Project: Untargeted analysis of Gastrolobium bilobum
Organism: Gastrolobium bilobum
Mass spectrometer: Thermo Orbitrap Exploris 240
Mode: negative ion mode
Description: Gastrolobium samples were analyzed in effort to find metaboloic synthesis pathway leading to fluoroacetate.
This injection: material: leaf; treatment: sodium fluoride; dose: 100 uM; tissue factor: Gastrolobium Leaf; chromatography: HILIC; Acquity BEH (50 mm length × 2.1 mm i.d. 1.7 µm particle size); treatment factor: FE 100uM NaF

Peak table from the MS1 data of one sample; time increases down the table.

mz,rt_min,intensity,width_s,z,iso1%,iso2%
129.0193,2.16,3.1e5,4,-,-,-
180.9813,2.16,2.3e5,1,-,-,-
316.0844,2.16,1.7e5,1,-,-,-
166.0438,2.16,1.5e5,3,-,-,-
248.9218,2.16,1.3e5,2,-,-,-
174.0884,2.16,1.3e5,1,-,-,-
231.9194,2.16,1.2e5,1,-,-,-
391.8710,2.16,1.1e5,2,-,-,-
339.0696,2.16,8.2e4,1,-,-,-
80.0016,2.16,5.5e4,2,-,-,-
313.9584,2.16,5.2e4,1,-,-,-
315.0811,2.17,4.6e5,1,-,-,-
128.0353,2.17,3.4e5,1,-,-,-
286.9739,2.17,3.3e5,1,1,21,15
149.0560,2.17,2.3e5,1,-,-,-
337.0631,2.17,1.9e5,1,-,-,-
135.0208,2.17,1.7e5,1,-,-,-
317.0880,2.17,1.6e5,1,-,-,-
454.1198,2.17,1.6e5,1,-,-,-
102.0560,2.17,1.4e5,1,-,-,-
338.0665,2.17,1.0e5,1,-,-,-
231.9434,2.17,1.0e5,1,-,-,-
150.0594,2.17,8.2e4,1,-,-,-
347.0181,2.17,7.4e4,1,-,-,-
369.0003,2.17,6.9e4,1,-,-,-
231.9122,2.17,6.4e4,1,-,-,-
168.0279,2.17,6.2e4,1,-,-,-
234.9351,2.17,5.6e4,1,-,-,-
354.9611,2.17,5.4e4,1,-,-,-
236.0151,2.17,2.4e5,1,-,-,-
431.0919,2.17,1.2e5,1,-,-,-
326.1095,2.17,1.0e5,1,-,-,-
359.0447,2.17,8.5e4,1,-,-,-
360.0912,2.17,8.4e4,1,-,-,-
93.0079,2.17,5.2e5,8,-,-,-
237.0616,2.17,2.2e5,4,-,-,-
245.9713,2.17,1.3e5,1,-,-,-
311.1097,2.17,1.3e5,2,-,-,-
207.0510,2.17,6.8e4,3,-,-,-
242.0518,2.17,5.8e5,1,-,-,-
